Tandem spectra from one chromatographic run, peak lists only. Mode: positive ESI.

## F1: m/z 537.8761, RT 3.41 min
281.0795 = 114
282.0866 = 78
283.0247 = 130
504.2202 = 160
505.1867 = 401
505.9645 = 30
519.1255 = 30
520.2329 = 435
521.1913 = 999
521.9978 = 31

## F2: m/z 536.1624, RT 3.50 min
149.0441 = 589
167.0545 = 121
221.0831 = 114
223.0623 = 104
281.0498 = 798
299.0604 = 999
341.0165 = 107
344.9746 = 234
359.0269 = 158
415.0346 = 479

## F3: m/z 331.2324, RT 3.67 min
185.0947 = 999
187.1060 = 93
199.0979 = 210
256.1556 = 124
274.1307 = 61
288.1452 = 23

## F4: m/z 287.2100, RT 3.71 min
125.0792 = 48
155.0585 = 90
177.0403 = 999
209.0905 = 42
227.1958 = 49
228.0781 = 51
242.1579 = 43
255.0999 = 666
269.1169 = 275
270.1963 = 157

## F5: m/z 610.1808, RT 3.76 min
149.0440 = 233
221.0827 = 256
222.0831 = 139
281.0491 = 138
285.0080 = 276
286.0085 = 220
299.0604 = 157
300.0613 = 139
355.0678 = 698
356.0684 = 999

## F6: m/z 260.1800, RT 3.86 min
85.0430 = 284
151.0900 = 33
185.1587 = 37
197.2107 = 45
201.0779 = 999
215.2518 = 77
216.1414 = 33
225.1060 = 37
242.2635 = 267
243.1646 = 161

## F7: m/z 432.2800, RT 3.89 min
210.9733 = 35
320.9446 = 205
321.9115 = 35
322.9364 = 153
344.1488 = 40
351.3344 = 48
369.2530 = 47
387.2007 = 47
414.2484 = 65
415.2812 = 999

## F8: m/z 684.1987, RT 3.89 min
149.0439 = 569
221.0832 = 475
225.0415 = 452
239.0933 = 202
285.0081 = 470
299.0594 = 163
341.0160 = 684
355.0683 = 255
359.0265 = 999
400.9825 = 161

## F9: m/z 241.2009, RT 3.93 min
113.1454 = 24
153.0995 = 28
181.0968 = 44
184.1133 = 999
195.2108 = 81
198.1387 = 334
199.0298 = 56
205.2641 = 130
223.1785 = 685
224.1609 = 58

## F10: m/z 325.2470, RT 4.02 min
171.1123 = 85
229.0221 = 63
247.0099 = 88
255.0891 = 119
272.1978 = 236
273.1519 = 184
290.1853 = 999
291.1209 = 118
307.2341 = 487
308.2123 = 694

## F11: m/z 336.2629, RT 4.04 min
123.1063 = 88
150.1038 = 46
204.1932 = 171
205.1380 = 48
273.2053 = 102
291.2475 = 999
300.2273 = 136
301.0965 = 85
318.2039 = 745
319.2339 = 270

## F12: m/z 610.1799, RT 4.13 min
149.0439 = 165
221.0828 = 283
239.0934 = 127
281.0495 = 139
285.0079 = 271
299.0601 = 167
355.0677 = 999
400.9825 = 110
415.0345 = 87
418.9931 = 57

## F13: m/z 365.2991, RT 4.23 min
174.0758 = 999
245.1915 = 26
263.3103 = 23
307.2463 = 57
308.2212 = 27
320.1299 = 137
321.0928 = 36
329.2466 = 46
347.1352 = 299
348.1621 = 85

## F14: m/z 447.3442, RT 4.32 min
85.0535 = 169
99.0503 = 175
141.0470 = 696
149.0271 = 58
289.0794 = 999
307.0856 = 317
411.2260 = 78
429.2011 = 222
430.2047 = 78
431.0864 = 706

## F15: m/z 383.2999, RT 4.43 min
281.3496 = 38
295.1536 = 39
323.3740 = 31
325.2328 = 999
325.9063 = 46
338.0552 = 119
347.2295 = 52
351.3648 = 44
365.2672 = 336
366.3078 = 70

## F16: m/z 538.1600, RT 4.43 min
149.0439 = 880
281.0495 = 639
282.0491 = 280
283.0464 = 726
299.0601 = 821
300.0605 = 403
301.0568 = 999
346.9713 = 297
361.0251 = 224
417.0322 = 742

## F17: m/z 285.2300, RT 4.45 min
116.0700 = 44
116.9672 = 41
141.1377 = 46
143.1535 = 289
185.1272 = 999
197.1271 = 73
201.1583 = 71
222.9677 = 47
228.1687 = 42
285.2276 = 358

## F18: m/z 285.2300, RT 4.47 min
143.0779 = 118
185.1164 = 999
197.1503 = 35
225.0729 = 29
228.1555 = 110
240.1311 = 27
242.2320 = 25
243.1709 = 36
253.2258 = 45
267.1349 = 105

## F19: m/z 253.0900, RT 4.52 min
193.1989 = 125
194.9546 = 157
197.1767 = 87
207.2339 = 98
211.0470 = 98
217.2130 = 259
223.1500 = 61
225.1196 = 53
235.1521 = 999
236.1744 = 53

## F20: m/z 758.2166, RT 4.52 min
149.0439 = 568
184.0721 = 507
221.0826 = 442
225.0404 = 274
281.0493 = 716
299.0598 = 999
341.0157 = 451
355.0682 = 403
359.0267 = 613
415.0332 = 526

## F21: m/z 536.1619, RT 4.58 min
149.0439 = 559
167.0543 = 130
221.0828 = 124
223.0622 = 114
281.0495 = 779
299.0600 = 999
341.0158 = 101
344.9741 = 209
359.0267 = 159
415.0342 = 466

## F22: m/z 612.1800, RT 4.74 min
149.0438 = 257
221.0831 = 366
239.0939 = 233
285.0083 = 386
287.0045 = 307
299.0596 = 164
301.0572 = 154
355.0680 = 771
356.0681 = 377
357.0654 = 999

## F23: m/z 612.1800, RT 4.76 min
221.1488 = 79
281.0520 = 58
355.0420 = 577
356.0346 = 413
357.0513 = 999
373.1098 = 53
549.4917 = 51
579.1172 = 79
594.2971 = 61
595.1194 = 91

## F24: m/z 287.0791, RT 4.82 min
159.1103 = 40
177.0350 = 999
225.0439 = 68
227.1823 = 77
231.2154 = 81
242.1224 = 101
243.1180 = 39
246.0088 = 38
269.1762 = 294
270.2515 = 159

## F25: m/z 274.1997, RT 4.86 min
98.9748 = 543
109.9866 = 274
116.9673 = 999
117.9710 = 324
173.1269 = 756
196.1104 = 867
201.0451 = 766
203.0314 = 685
219.0550 = 739
256.1831 = 313

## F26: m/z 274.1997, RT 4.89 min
185.0627 = 66
202.9546 = 59
211.0211 = 249
221.1578 = 68
229.1544 = 787
232.1249 = 61
239.2040 = 55
242.1368 = 196
256.1853 = 401
257.1521 = 999

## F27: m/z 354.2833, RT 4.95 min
103.0288 = 999
119.0632 = 20
175.0120 = 615
266.9184 = 46
291.0722 = 52
294.0989 = 24
309.1479 = 134
319.2441 = 70
336.0992 = 170
337.2215 = 401

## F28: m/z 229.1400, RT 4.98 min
109.1005 = 359
110.1049 = 348
115.9634 = 498
125.9465 = 318
154.0633 = 511
155.1159 = 352
176.1506 = 704
194.1602 = 999
197.0707 = 601
211.1875 = 495

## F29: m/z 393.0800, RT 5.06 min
151.0142 = 24
155.0095 = 120
163.0144 = 37
175.0148 = 27
239.0458 = 38
337.0219 = 999
393.0844 = 827

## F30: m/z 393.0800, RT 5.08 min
154.9578 = 212
239.2874 = 43
280.2487 = 29
281.2341 = 45
337.0589 = 999
338.1512 = 58
348.1681 = 30
365.3754 = 25
375.3061 = 183
376.3126 = 43

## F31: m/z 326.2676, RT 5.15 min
174.9346 = 126
227.9715 = 49
250.9251 = 999
263.2523 = 140
268.3286 = 56
281.2228 = 167
290.1900 = 85
291.3438 = 113
308.2079 = 336
309.2128 = 209

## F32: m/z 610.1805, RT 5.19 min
149.0440 = 197
221.0829 = 315
239.0936 = 143
281.0496 = 150
285.0081 = 364
299.0603 = 204
355.0679 = 999
400.9830 = 137
415.0342 = 87
418.9939 = 69

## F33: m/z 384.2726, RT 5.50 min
103.0296 = 258
163.0342 = 999
174.9849 = 411
181.1553 = 272
187.1445 = 217
205.1067 = 330
325.1894 = 276
337.1857 = 291
339.1640 = 478
366.2982 = 338

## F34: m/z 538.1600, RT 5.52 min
149.0440 = 871
151.0408 = 282
281.0495 = 666
282.0493 = 249
283.0468 = 873
299.0600 = 873
300.0608 = 374
301.0572 = 999
346.9717 = 305
417.0322 = 914

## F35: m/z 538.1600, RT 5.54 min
281.0347 = 91
282.0936 = 44
283.0070 = 127
347.3119 = 23
505.0706 = 412
521.0798 = 999

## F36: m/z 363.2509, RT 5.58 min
148.9564 = 269
247.1089 = 999
248.0902 = 47
265.1666 = 126
300.1635 = 87
303.2262 = 50
318.2104 = 45
331.2651 = 45
345.2064 = 505
346.2146 = 123

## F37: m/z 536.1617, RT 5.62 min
149.0440 = 540
167.0544 = 123
221.0829 = 123
223.0621 = 102
281.0496 = 744
299.0602 = 999
341.0161 = 101
344.9745 = 225
359.0266 = 162
415.0344 = 421

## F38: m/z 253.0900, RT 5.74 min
111.0796 = 60
176.9662 = 101
193.2106 = 127
195.0760 = 290
197.0705 = 86
207.1631 = 111
211.0288 = 255
217.1365 = 301
235.1395 = 999
236.1393 = 58

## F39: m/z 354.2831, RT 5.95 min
103.0161 = 999
175.0573 = 824
301.2844 = 23
309.1909 = 66
319.3184 = 27
336.2290 = 111
337.2356 = 384

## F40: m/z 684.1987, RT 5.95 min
149.0439 = 333
221.0828 = 410
225.0416 = 305
239.0932 = 173
285.0080 = 244
299.0591 = 178
341.0160 = 753
355.0678 = 615
359.0265 = 999
429.0861 = 368

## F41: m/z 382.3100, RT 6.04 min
103.1281 = 999
175.1320 = 721
301.2097 = 118
319.2679 = 199
322.2080 = 152
324.0573 = 145
337.2250 = 758
347.1959 = 295
364.3661 = 728
365.3524 = 479

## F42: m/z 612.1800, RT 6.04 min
149.0440 = 246
221.0829 = 321
239.0924 = 133
285.0078 = 286
287.0045 = 238
299.0613 = 170
301.0577 = 129
355.0680 = 635
356.0680 = 365
357.0654 = 999

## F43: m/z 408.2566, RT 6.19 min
113.0820 = 127
278.2018 = 183
295.2342 = 124
334.1281 = 174
345.3093 = 415
349.2073 = 154
362.2545 = 126
363.3683 = 975
390.2889 = 999
391.3662 = 417

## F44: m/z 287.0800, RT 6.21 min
177.0276 = 999
177.7907 = 60
205.0202 = 80
213.0742 = 75
227.1321 = 245
231.1673 = 76
245.2286 = 61
259.2947 = 50
269.1055 = 445
270.2261 = 195

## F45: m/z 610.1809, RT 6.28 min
149.0442 = 159
221.0831 = 276
239.0934 = 135
281.0497 = 149
285.0082 = 309
299.0602 = 193
355.0681 = 999
400.9827 = 113
415.0340 = 97
418.9939 = 64

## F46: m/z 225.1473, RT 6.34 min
127.1540 = 56
151.0871 = 81
153.1995 = 90
165.1518 = 79
179.1275 = 213
183.2212 = 56
189.1888 = 202
193.2419 = 101
197.1909 = 88
207.1721 = 999

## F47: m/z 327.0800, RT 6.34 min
98.9838 = 400
174.9911 = 139
233.0342 = 13
250.9986 = 23
327.0766 = 999

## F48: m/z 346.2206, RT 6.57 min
113.0411 = 841
265.3064 = 26
269.2830 = 36
272.2676 = 29
283.2119 = 250
301.1461 = 999
302.1808 = 40
311.1673 = 34
328.2024 = 280
329.2394 = 339

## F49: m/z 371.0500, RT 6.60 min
111.0436 = 28
116.9674 = 149
129.0539 = 25
195.0348 = 999
268.9482 = 66
269.1291 = 36
310.9951 = 94
329.0054 = 104
353.0419 = 43
371.0533 = 54

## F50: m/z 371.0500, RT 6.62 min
128.9355 = 286
146.9584 = 278
195.0675 = 140
241.0533 = 276
259.1204 = 999
269.0690 = 151
311.0143 = 87
328.8931 = 454
353.1347 = 335
354.9586 = 446

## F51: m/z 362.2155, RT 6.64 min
99.0837 = 318
149.0156 = 158
247.1295 = 999
265.2503 = 221
289.2127 = 160
305.2117 = 57
327.2336 = 61
331.2766 = 52
345.1949 = 559
346.2690 = 97

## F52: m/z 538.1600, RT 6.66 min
281.0905 = 85
282.0007 = 44
283.1148 = 107
465.2441 = 43
493.3725 = 25
505.0909 = 363
519.8259 = 28
521.1196 = 999

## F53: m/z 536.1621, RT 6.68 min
149.0440 = 570
167.0545 = 95
221.0829 = 125
223.0619 = 108
281.0495 = 779
299.0600 = 999
341.0158 = 97
344.9742 = 220
359.0266 = 137
415.0342 = 412

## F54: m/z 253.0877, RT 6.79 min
175.1257 = 70
193.1429 = 103
195.0398 = 226
197.1366 = 77
207.2251 = 51
211.0526 = 427
217.2055 = 177
225.2831 = 124
235.1691 = 999
236.1807 = 47

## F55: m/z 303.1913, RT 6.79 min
113.9927 = 41
204.7958 = 36
233.1153 = 168
235.0492 = 47
259.2058 = 44
285.1812 = 318
285.2184 = 104
303.1924 = 999

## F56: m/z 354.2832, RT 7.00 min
103.0645 = 999
175.0218 = 726
309.1478 = 37
319.1328 = 25
336.2055 = 109
337.2131 = 383

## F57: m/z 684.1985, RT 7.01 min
149.0438 = 325
221.0829 = 379
225.0411 = 259
239.0938 = 183
285.0084 = 228
299.0601 = 154
341.0157 = 659
355.0677 = 579
359.0262 = 999
429.0856 = 338

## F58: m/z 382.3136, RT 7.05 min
103.0380 = 999
175.0954 = 559
301.2399 = 62
319.2875 = 192
322.9986 = 79
335.4016 = 60
337.2727 = 735
347.3213 = 70
364.2646 = 493
365.2577 = 584

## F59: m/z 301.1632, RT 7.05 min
95.0843 = 26
187.1108 = 42
194.9999 = 26
240.2306 = 999
251.0330 = 51
278.8034 = 29
283.2024 = 129

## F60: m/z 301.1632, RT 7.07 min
217.1793 = 82
240.2180 = 999
241.2542 = 299
243.1048 = 178
256.2037 = 105
259.2035 = 77
259.9557 = 139
265.2728 = 117
283.1909 = 824
284.1902 = 216

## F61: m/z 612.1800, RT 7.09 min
149.0438 = 214
221.0831 = 291
239.0934 = 150
285.0078 = 270
287.0045 = 209
299.0592 = 161
355.0679 = 610
356.0684 = 380
357.0653 = 999
417.0330 = 135

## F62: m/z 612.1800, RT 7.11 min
221.0038 = 69
281.0565 = 66
355.0577 = 653
356.0273 = 414
357.0382 = 999
373.1371 = 68
556.1967 = 95
567.2198 = 90
579.2402 = 80
594.3060 = 76

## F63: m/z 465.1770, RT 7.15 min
213.0431 = 70
259.0216 = 231
331.2087 = 34
387.1938 = 658
409.1688 = 643
420.3951 = 36
433.1981 = 999
446.5060 = 36
447.4400 = 165
448.1663 = 113

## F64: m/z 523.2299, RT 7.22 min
184.1408 = 129
458.9156 = 108
459.8410 = 143
463.2118 = 224
465.3550 = 504
478.0608 = 214
487.0972 = 127
504.3432 = 311
505.4574 = 999
506.4832 = 114

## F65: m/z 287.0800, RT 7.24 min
177.0431 = 999
187.1136 = 66
189.2002 = 63
227.0649 = 102
242.8704 = 94
245.1370 = 125
259.1943 = 102
268.2577 = 66
269.1093 = 454
270.1750 = 174

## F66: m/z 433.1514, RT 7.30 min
215.1210 = 82
223.0045 = 67
244.9477 = 99
279.0771 = 275
320.9888 = 397
322.9259 = 65
335.1700 = 278
377.0851 = 999
387.2006 = 333
388.2043 = 414

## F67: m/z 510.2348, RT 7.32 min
184.0722 = 24
321.0272 = 27
331.1289 = 548
369.1809 = 95
377.0896 = 243
387.1914 = 684
409.1157 = 176
433.1516 = 999
447.1673 = 30
465.1776 = 523

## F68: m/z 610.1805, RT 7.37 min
149.0440 = 500
221.0828 = 535
239.0934 = 259
266.9976 = 185
281.0493 = 351
285.0079 = 987
299.0599 = 410
355.0676 = 999
400.9823 = 258
418.9911 = 169

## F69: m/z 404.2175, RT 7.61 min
169.2181 = 207
202.2202 = 110
319.3266 = 118
323.3047 = 193
325.3177 = 164
330.2867 = 110
341.2071 = 999
359.2928 = 484
386.3026 = 572
387.3617 = 480

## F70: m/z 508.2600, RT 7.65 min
121.9849 = 819
421.3601 = 219
445.2512 = 128
447.9939 = 61
450.3085 = 52
463.1559 = 999
465.4607 = 128
489.4527 = 72
490.3130 = 259
491.1370 = 57

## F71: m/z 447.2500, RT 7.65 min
147.1164 = 29
149.0227 = 20
161.0352 = 34
165.0302 = 68
259.0117 = 118
273.2191 = 24
335.0427 = 295
353.1855 = 62
391.1050 = 999

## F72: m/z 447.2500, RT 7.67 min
99.1328 = 38
141.0583 = 158
289.1495 = 196
307.1171 = 87
353.2401 = 39
391.1385 = 999
402.3503 = 26
429.2811 = 88
431.0765 = 245

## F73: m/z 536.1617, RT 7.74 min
149.0440 = 525
167.0544 = 125
221.0831 = 110
223.0620 = 102
281.0496 = 736
299.0602 = 999
341.0160 = 100
344.9743 = 209
359.0268 = 134
415.0344 = 440

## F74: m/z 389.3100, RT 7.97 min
84.9875 = 61
144.9418 = 111
311.1525 = 47
312.2137 = 100
329.1602 = 86
330.1961 = 233
332.0960 = 308
333.0913 = 999
344.1270 = 51
371.2066 = 88

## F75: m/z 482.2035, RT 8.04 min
229.0345 = 157
274.9215 = 213
276.0312 = 167
419.4182 = 383
422.2666 = 197
425.2725 = 155
426.1570 = 463
437.3460 = 582
464.2968 = 832
465.2769 = 999

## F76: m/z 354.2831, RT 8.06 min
103.0754 = 999
175.0957 = 738
309.3324 = 34
336.4122 = 111
337.3065 = 342

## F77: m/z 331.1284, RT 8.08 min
83.0530 = 72
174.9730 = 578
181.0493 = 64
227.1012 = 65
231.0445 = 413
253.0041 = 133
255.0512 = 70
271.3354 = 55
275.0600 = 999
313.2465 = 93

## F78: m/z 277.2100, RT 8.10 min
135.0439 = 287
149.0695 = 274
163.1116 = 164
165.0884 = 258
179.1169 = 376
203.0144 = 392
221.1405 = 302
231.1299 = 303
241.1505 = 434
259.1348 = 999

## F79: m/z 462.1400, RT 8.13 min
387.2233 = 178
399.3153 = 49
402.4549 = 26
405.2477 = 51
406.1817 = 89
407.1910 = 68
417.3346 = 57
444.1274 = 116
445.1428 = 999
445.9943 = 30

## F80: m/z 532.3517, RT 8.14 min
100.1115 = 21
128.1061 = 49
146.1166 = 28
319.1059 = 37
375.1699 = 999
431.2321 = 770
487.2944 = 267
532.3517 = 62

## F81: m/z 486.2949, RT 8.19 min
100.0859 = 108
315.1923 = 27
387.1913 = 999
387.8375 = 24
405.3188 = 44
423.3251 = 122
426.4523 = 28
441.3123 = 250
468.4191 = 53
469.3500 = 49

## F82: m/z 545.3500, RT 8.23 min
345.2962 = 127
482.4268 = 212
484.6532 = 192
485.4037 = 176
499.4628 = 135
500.3133 = 277
510.1697 = 122
527.4274 = 470
528.4982 = 999
545.3464 = 275

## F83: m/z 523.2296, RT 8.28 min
425.3530 = 168
447.1671 = 286
463.0825 = 389
465.3109 = 845
467.0781 = 240
477.4920 = 194
478.3581 = 351
504.4256 = 574
505.3908 = 999
506.3745 = 250

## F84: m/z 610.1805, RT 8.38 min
149.0439 = 478
221.0829 = 565
239.0932 = 301
266.9971 = 185
281.0496 = 369
285.0080 = 999
299.0600 = 467
344.9745 = 181
355.0677 = 995
400.9823 = 285

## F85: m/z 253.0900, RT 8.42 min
111.1160 = 52
169.0767 = 44
183.0808 = 60
193.0926 = 55
195.0692 = 173
197.1316 = 101
207.1381 = 217
210.9909 = 338
217.1793 = 208
235.1428 = 999

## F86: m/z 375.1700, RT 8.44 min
263.0452 = 489
319.1077 = 999
375.1700 = 529

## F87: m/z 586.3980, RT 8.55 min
431.2393 = 200
487.3732 = 999
505.3970 = 122
523.3491 = 189
526.3842 = 168
528.1711 = 106
541.4218 = 155
542.8041 = 95
568.4210 = 220
569.4207 = 268

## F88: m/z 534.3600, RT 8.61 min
375.1721 = 76
376.1730 = 421
377.1765 = 581
426.0141 = 24
431.2301 = 68
432.2358 = 476
433.2382 = 999
488.2964 = 105
489.3013 = 760
534.3584 = 270

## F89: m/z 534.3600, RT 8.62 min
431.2167 = 21
432.2477 = 119
433.2310 = 203
487.4319 = 32
488.3536 = 416
489.2819 = 999
490.1445 = 21

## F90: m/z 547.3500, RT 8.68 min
341.1562 = 71
362.3422 = 153
448.2258 = 163
487.2744 = 699
488.3572 = 251
491.1604 = 66
502.3050 = 483
515.3383 = 245
529.4276 = 762
530.3848 = 999

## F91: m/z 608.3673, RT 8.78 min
229.2516 = 118
418.3444 = 249
507.4895 = 134
510.5334 = 212
548.3594 = 183
563.2726 = 513
570.1464 = 157
576.1398 = 121
590.3353 = 999
591.4829 = 507

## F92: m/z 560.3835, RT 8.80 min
322.0550 = 58
430.4437 = 84
431.3417 = 113
479.3647 = 100
487.2518 = 999
488.2991 = 102
497.3844 = 166
515.3994 = 93
542.3762 = 587
543.3467 = 299

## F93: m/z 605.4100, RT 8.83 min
265.2345 = 31
545.4415 = 28
546.4244 = 163
547.4001 = 999
548.0543 = 36
587.3190 = 28
588.4795 = 26

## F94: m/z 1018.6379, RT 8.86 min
531.3570 = 882
532.2933 = 999
798.7589 = 64
931.5405 = 77
958.6265 = 197
972.8630 = 69
1001.0502 = 215
1001.9086 = 91
1009.9802 = 120
1016.4919 = 61

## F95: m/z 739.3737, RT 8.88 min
335.9837 = 283
551.6951 = 261
554.4269 = 280
641.7288 = 607
676.4728 = 469
679.0667 = 322
686.7679 = 362
720.8057 = 318
721.5569 = 999
722.5992 = 419

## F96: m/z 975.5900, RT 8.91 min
319.1037 = 111
375.1193 = 363
376.0986 = 420
377.2916 = 164
431.2173 = 284
432.1940 = 335
433.2652 = 261
487.3158 = 708
488.3250 = 999
489.2883 = 479

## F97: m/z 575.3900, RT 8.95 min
319.3211 = 205
432.3124 = 219
487.5122 = 544
488.3001 = 999
517.5013 = 262
530.5148 = 721
531.4042 = 257
533.5245 = 141
557.1780 = 437
558.2607 = 249

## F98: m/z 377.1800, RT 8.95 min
119.0847 = 30
263.0453 = 91
264.0484 = 272
265.0504 = 339
319.1057 = 44
320.1109 = 362
321.1133 = 999
377.1766 = 740

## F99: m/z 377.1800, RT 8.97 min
264.0610 = 23
265.0340 = 31
319.0944 = 100
320.1342 = 672
321.0907 = 999
359.2180 = 24

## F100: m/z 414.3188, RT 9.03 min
144.9727 = 122
193.1275 = 123
211.1648 = 424
217.1563 = 85
313.1570 = 62
337.2346 = 65
351.2614 = 89
355.2608 = 248
369.2087 = 999
397.3243 = 123

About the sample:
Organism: Mus musculus
Instrument: LTQ Orbitrap Velos
Method: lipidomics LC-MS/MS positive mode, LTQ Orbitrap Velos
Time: 1 days
Material: lung
Data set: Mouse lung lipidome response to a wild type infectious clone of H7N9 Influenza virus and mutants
